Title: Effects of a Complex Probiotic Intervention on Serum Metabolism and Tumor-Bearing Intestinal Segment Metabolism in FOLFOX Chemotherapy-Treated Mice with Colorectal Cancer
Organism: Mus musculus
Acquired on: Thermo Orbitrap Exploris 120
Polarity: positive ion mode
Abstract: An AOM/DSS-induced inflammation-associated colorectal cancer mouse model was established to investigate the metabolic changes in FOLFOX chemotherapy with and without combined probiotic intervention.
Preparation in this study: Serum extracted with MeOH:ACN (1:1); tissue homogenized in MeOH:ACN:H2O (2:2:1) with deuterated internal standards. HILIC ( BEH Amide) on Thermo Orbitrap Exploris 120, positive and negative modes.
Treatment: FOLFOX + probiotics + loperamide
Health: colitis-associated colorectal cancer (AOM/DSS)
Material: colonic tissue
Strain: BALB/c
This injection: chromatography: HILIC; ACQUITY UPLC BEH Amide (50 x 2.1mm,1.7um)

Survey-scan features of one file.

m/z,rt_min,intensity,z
241.129,1.34,4.8e5,-
772.583,1.34,3.1e5,-
184.108,1.34,3.0e5,-
175.999,1.34,2.8e5,-
251.996,1.34,2.3e5,-
652.337,1.35,1.8e6,1
674.319,1.35,4.1e5,1
554.255,1.35,4.0e5,1
170.092,1.35,3.5e5,-
561.357,1.35,3.1e5,-
121.039,1.35,2.2e5,-
533.325,1.36,1.7e6,1
480.404,1.36,5.9e5,1
832.583,1.36,5.0e5,-
516.299,1.36,4.0e5,-
538.281,1.36,3.8e5,-
480.277,1.36,3.0e5,-
510.355,1.36,2.8e5,-
822.538,1.36,2.6e5,-
530.287,1.37,2.2e6,1
258.145,1.37,1.8e6,1
554.287,1.37,6.6e5,-
472.342,1.37,6.6e5,-
352.165,1.37,6.0e5,-
248.149,1.37,4.2e5,-
757.556,1.37,3.5e5,-
280.127,1.37,3.3e5,-
622.408,1.37,3.0e5,-
552.269,1.37,2.9e5,-
409.198,1.37,2.6e5,-
805.555,1.37,2.3e5,-
568.243,1.37,2.3e5,-
796.524,1.38,5.4e5,1
476.373,1.38,4.7e5,1
774.542,1.38,3.3e5,-
330.111,1.38,3.1e5,-
174.055,1.38,2.6e5,-
456.405,1.39,1.2e6,1
820.525,1.39,3.4e5,-
508.303,1.41,9.1e5,1
296.100,1.41,4.0e5,-
563.265,1.41,3.2e5,1
362.121,1.41,3.0e5,-
248.064,1.41,2.7e5,-
454.389,1.42,2.2e6,1
226.082,1.42,1.6e6,1
291.049,1.42,1.5e6,1
275.075,1.42,7.7e5,-
257.124,1.42,6.9e5,-
128.143,1.42,6.4e5,-
269.095,1.42,3.7e5,-
227.139,1.42,3.2e5,-
127.073,1.42,3.1e5,-
253.093,1.42,2.9e5,-
403.291,1.43,3.4e5,-
87.055,1.43,2.6e5,-
264.038,1.43,2.6e5,-
358.233,1.43,2.2e5,-
265.154,1.44,1.9e6,1
140.118,1.44,4.8e5,-
482.324,1.44,4.4e5,1
317.189,1.44,2.9e5,-
83.060,1.45,2.3e6,-
334.100,1.45,7.8e5,-
156.040,1.45,3.9e5,-
90.055,1.45,3.5e5,-
264.053,1.45,3.5e5,-
113.046,1.45,3.4e5,-
442.389,1.45,2.8e5,-
306.965,1.45,2.7e5,-
353.352,1.45,2.6e5,-
440.373,1.45,2.5e5,-
162.066,1.46,9.2e5,-
190.050,1.46,6.4e5,-
125.071,1.46,3.0e5,-
236.018,1.46,2.5e5,-
80.948,1.46,2.3e5,-
452.374,1.47,9.4e5,1
450.359,1.47,5.7e5,-
96.922,1.47,3.5e5,-
506.287,1.47,2.2e5,-
99.055,1.48,5.1e5,-
112.896,1.48,3.0e5,-
341.122,1.48,2.3e5,-
392.217,1.48,2.2e5,-
166.072,1.49,2.5e6,1
361.285,1.49,3.7e5,-
365.134,1.49,2.5e5,-
303.166,1.49,2.2e5,-
133.072,1.50,2.5e6,-
388.227,1.50,3.4e5,-
187.069,1.50,3.3e5,-
538.350,1.50,2.6e5,-
105.066,1.50,2.2e5,-
164.057,1.52,6.3e5,-
213.123,1.52,2.3e5,-
327.337,1.53,2.5e5,-
414.358,1.54,9.4e5,1
271.092,1.54,4.9e5,-
414.146,1.54,4.0e5,-
449.279,1.54,3.0e5,-
171.028,1.55,2.4e6,-
421.247,1.55,1.9e6,1
90.066,1.55,1.1e6,-
376.190,1.55,9.9e5,1
126.066,1.55,5.0e5,-
398.172,1.55,3.2e5,-
412.342,1.55,2.4e5,-
188.077,1.55,2.2e5,-
201.937,1.56,6.0e5,-
185.963,1.56,5.0e5,-
122.081,1.56,4.9e5,-
217.911,1.56,2.7e5,-
263.142,1.57,2.2e6,1
123.988,1.57,6.5e5,-
478.329,1.57,3.0e5,-
336.101,1.58,1.0e6,1
318.181,1.58,3.9e5,-
196.083,1.58,3.2e5,-
326.037,1.58,2.4e5,-
186.112,1.58,2.3e5,-
225.090,1.59,1.0e6,-
182.048,1.59,5.3e5,-
807.636,1.60,6.4e5,1
165.065,1.60,4.7e5,-
191.118,1.60,3.9e5,-
244.190,1.60,3.5e5,-
219.076,1.60,3.2e5,-
173.107,1.60,2.4e5,-
482.404,1.60,2.4e5,-
107.967,1.60,2.2e5,-
398.326,1.62,2.0e6,1
108.055,1.62,1.6e6,1
833.650,1.62,1.4e6,1
312.130,1.62,1.2e6,1
113.071,1.62,4.7e5,-
90.410,1.62,4.5e5,-
70.065,1.62,3.2e5,-
594.376,1.62,3.0e5,-
422.326,1.62,2.4e5,-
90.521,1.62,2.3e5,-
809.652,1.63,2.1e6,1
835.665,1.63,1.2e6,1
799.668,1.63,1.1e6,1
118.032,1.63,1.0e6,-
849.624,1.63,8.6e5,1
851.639,1.63,8.2e5,1
464.386,1.63,8.0e5,1
335.127,1.63,7.8e5,-
90.186,1.63,6.8e5,-
380.185,1.63,6.5e5,-
124.024,1.63,5.8e5,-
154.097,1.63,3.9e5,-
180.088,1.63,3.8e5,-
184.003,1.63,3.7e5,-
293.059,1.63,3.6e5,-
303.172,1.63,3.5e5,-
805.621,1.63,3.2e5,1
90.297,1.63,3.1e5,-
797.654,1.63,3.0e5,1
408.213,1.63,2.4e5,-
244.129,1.63,2.3e5,-
161.071,1.63,2.2e5,-
112.050,1.64,1.9e6,-
707.592,1.64,1.5e6,1
386.326,1.64,8.6e5,1
163.050,1.64,7.3e5,-
227.114,1.64,5.2e5,-
286.089,1.64,4.4e5,-
781.622,1.64,3.9e5,1
149.071,1.64,3.1e5,-
396.310,1.64,3.0e5,-
168.025,1.64,2.6e5,-
580.360,1.64,2.6e5,-
81.290,1.65,9.4e5,-
381.311,1.65,8.5e5,1
302.063,1.65,3.4e5,-
336.070,1.65,2.2e5,-
102.091,1.66,3.0e6,1
75.100,1.66,9.0e5,-
755.606,1.66,4.5e5,-
88.076,1.66,4.3e5,-
281.098,1.66,4.0e5,-
566.426,1.66,3.9e5,-
247.074,1.66,3.3e5,-
779.606,1.66,2.7e5,1
630.375,1.66,2.6e5,-
391.176,1.66,2.3e5,-
759.636,1.67,2.8e6,1
298.114,1.67,2.2e6,1
115.086,1.67,7.7e5,-
97.076,1.67,5.3e5,-
259.103,1.67,3.3e5,-
126.102,1.67,2.7e5,-
336.138,1.67,2.3e5,-
241.203,1.67,2.2e5,-
337.237,1.67,2.1e5,-
769.561,1.68,1.3e6,1
370.295,1.68,5.4e5,-
826.505,1.68,4.1e5,1
608.391,1.68,3.7e5,-
140.002,1.69,2.7e6,1
753.590,1.69,1.8e6,1
745.622,1.69,8.0e5,-
132.102,1.69,7.9e5,-
767.544,1.69,7.3e5,-
751.574,1.69,6.4e5,-
743.606,1.69,5.2e5,-
536.406,1.69,5.0e5,-
200.996,1.69,4.1e5,-
739.572,1.69,3.5e5,1
916.617,1.69,2.9e5,-
598.387,1.69,2.6e5,-
264.107,1.70,2.4e6,1
78.398,1.70,2.3e6,-
81.290,1.70,1.9e6,-
329.149,1.70,1.6e6,1
81.401,1.70,7.8e5,-
81.066,1.70,6.8e5,-
436.355,1.70,5.9e5,1
716.577,1.70,4.0e5,-
548.407,1.70,3.9e5,-
383.789,1.70,3.5e5,2
534.393,1.70,3.3e5,-
522.392,1.70,2.8e5,-
81.178,1.70,2.7e5,-
606.377,1.71,5.6e5,1
574.378,1.71,4.8e5,-
1079.860,1.71,4.5e5,2
699.540,1.71,3.0e5,-
222.055,1.71,2.8e5,-
736.571,1.71,2.6e5,-
185.059,1.71,2.2e5,-
584.473,1.71,2.2e5,-
704.512,1.73,2.2e6,-
80.618,1.73,9.7e5,-
520.376,1.73,9.6e5,1
726.056,1.73,7.9e5,-
988.654,1.73,6.2e5,1
82.393,1.73,5.9e5,-
175.895,1.73,5.4e5,-
1077.343,1.73,4.4e5,2
1004.627,1.73,3.9e5,-
1074.335,1.73,3.8e5,-
801.543,1.73,3.5e5,-
80.729,1.73,3.4e5,-
729.074,1.73,3.3e5,-
152.056,1.73,3.3e5,-
810.531,1.73,3.1e5,-
687.541,1.73,3.1e5,-
79.733,1.73,2.8e5,-
371.264,1.73,2.7e5,-
82.504,1.73,2.4e5,-
636.496,1.73,2.4e5,-
329.316,1.73,2.4e5,-
635.480,1.73,2.3e5,-
714.560,1.74,2.2e6,2
77.951,1.74,1.9e6,-
723.543,1.74,1.4e6,1
1065.847,1.74,1.2e6,2
722.546,1.74,9.7e5,2
739.513,1.74,9.5e5,1
183.061,1.74,9.3e5,-
167.048,1.74,8.1e5,-
76.618,1.74,7.0e5,-
199.999,1.74,7.0e5,-
837.535,1.74,6.8e5,-
761.631,1.74,6.3e5,1
711.543,1.74,5.2e5,-
716.061,1.74,5.1e5,-
1084.823,1.74,5.0e5,2
853.507,1.74,4.3e5,-
78.510,1.74,3.8e5,-
713.554,1.74,3.1e5,-
582.375,1.74,2.9e5,-
176.018,1.74,2.9e5,-
304.165,1.74,2.5e5,-
678.558,1.74,2.5e5,-
412.290,1.74,2.3e5,-
201.087,1.74,2.2e5,-
176.146,1.74,2.2e5,-
87.044,1.75,1.2e6,-
158.012,1.75,7.5e5,-
606.293,1.75,6.4e5,1
622.480,1.75,5.0e5,-
727.515,1.75,4.4e5,-
154.167,1.75,4.0e5,-
391.777,1.75,3.7e5,-
632.466,1.75,3.7e5,-
528.341,1.75,3.4e5,-
377.280,1.75,3.1e5,-
76.730,1.75,2.8e5,-
516.341,1.75,2.7e5,-
590.320,1.76,7.1e5,1
148.042,1.76,6.4e5,-
394.197,1.76,3.2e5,-
518.360,1.76,3.2e5,-
344.279,1.76,3.0e5,-
566.321,1.77,2.0e6,1
582.294,1.77,1.8e6,1
75.061,1.77,5.9e5,-
630.447,1.77,5.8e5,-
78.173,1.77,5.8e5,-
1065.686,1.77,4.9e5,1
697.524,1.77,4.7e5,-
646.422,1.77,4.6e5,-
634.480,1.77,4.4e5,-
1167.883,1.77,3.9e5,1
148.089,1.77,3.3e5,-
620.462,1.77,3.3e5,-
206.077,1.77,3.1e5,-
514.327,1.77,2.8e5,-
713.497,1.77,2.8e5,-
72.081,1.77,2.5e5,-
528.307,1.78,1.3e6,-
504.285,1.78,1.1e6,1
199.001,1.78,9.4e5,-
142.035,1.78,8.5e5,-
1007.645,1.78,6.6e5,1
166.051,1.78,6.1e5,-
174.149,1.78,5.4e5,-
104.992,1.78,5.4e5,-
673.529,1.78,5.2e5,-
130.159,1.78,4.1e5,-
394.133,1.78,4.1e5,-
661.527,1.78,3.8e5,-
1063.672,1.78,3.7e5,-
510.295,1.78,3.5e5,-
148.075,1.78,3.3e5,-
205.060,1.78,3.2e5,-
644.403,1.78,3.2e5,-
309.090,1.78,2.8e5,-
626.418,1.78,2.7e5,-
164.081,1.78,2.3e5,-
488.311,1.79,3.1e6,1
490.329,1.79,3.0e6,1
530.324,1.79,2.4e6,1
504.344,1.79,2.2e6,1
502.326,1.79,1.4e6,1
518.300,1.79,1.0e6,-
376.222,1.79,6.0e5,-
1009.658,1.79,5.9e5,-
522.302,1.79,5.3e5,-
628.431,1.79,4.6e5,-
151.098,1.79,4.1e5,-
548.275,1.79,3.6e5,-
564.248,1.79,3.1e5,-
524.251,1.79,2.9e5,-
749.442,1.79,2.8e5,-
310.147,1.79,2.8e5,-
602.417,1.80,2.2e6,1
929.634,1.80,1.8e6,1
985.660,1.80,1.6e6,1
902.570,1.80,1.6e6,1
831.693,1.80,1.2e6,1
127.098,1.80,8.9e5,-
618.389,1.80,5.9e5,-
999.676,1.80,5.9e5,1
1001.689,1.80,5.6e5,1
943.653,1.80,5.1e5,-
522.396,1.80,5.0e5,-
909.543,1.80,5.0e5,-
829.676,1.80,4.9e5,-
540.247,1.80,4.1e5,-
989.597,1.80,3.0e5,-
469.312,1.80,2.9e5,-
512.310,1.80,2.4e5,-
927.619,1.81,2.3e6,1
228.097,1.81,1.5e6,-
983.644,1.81,1.4e6,1
455.188,1.81,7.1e5,-
627.535,1.81,6.5e5,1
981.626,1.81,6.0e5,-
747.429,1.81,5.7e5,-
965.596,1.81,5.2e5,-
887.561,1.81,4.4e5,1
128.082,1.81,4.4e5,-
88.050,1.81,4.0e5,-
1040.673,1.81,3.8e5,-
925.516,1.81,3.7e5,-
900.555,1.81,3.6e5,-
590.417,1.81,3.5e5,-
301.284,1.81,3.4e5,-
145.072,1.81,3.4e5,-
376.123,1.81,2.9e5,-
89.115,1.81,2.8e5,-
197.128,1.81,2.7e5,-
347.242,1.81,2.7e5,-
529.311,1.81,2.6e5,-
519.256,1.81,2.5e5,-
1003.703,1.81,2.3e5,-
188.128,1.81,2.2e5,-
478.328,1.82,2.6e6,1
558.295,1.82,2.4e6,1
957.629,1.82,1.2e6,1
903.622,1.82,9.7e5,-
598.385,1.82,9.7e5,1
925.601,1.82,6.5e5,-
538.279,1.82,5.8e5,-
616.373,1.82,5.2e5,-
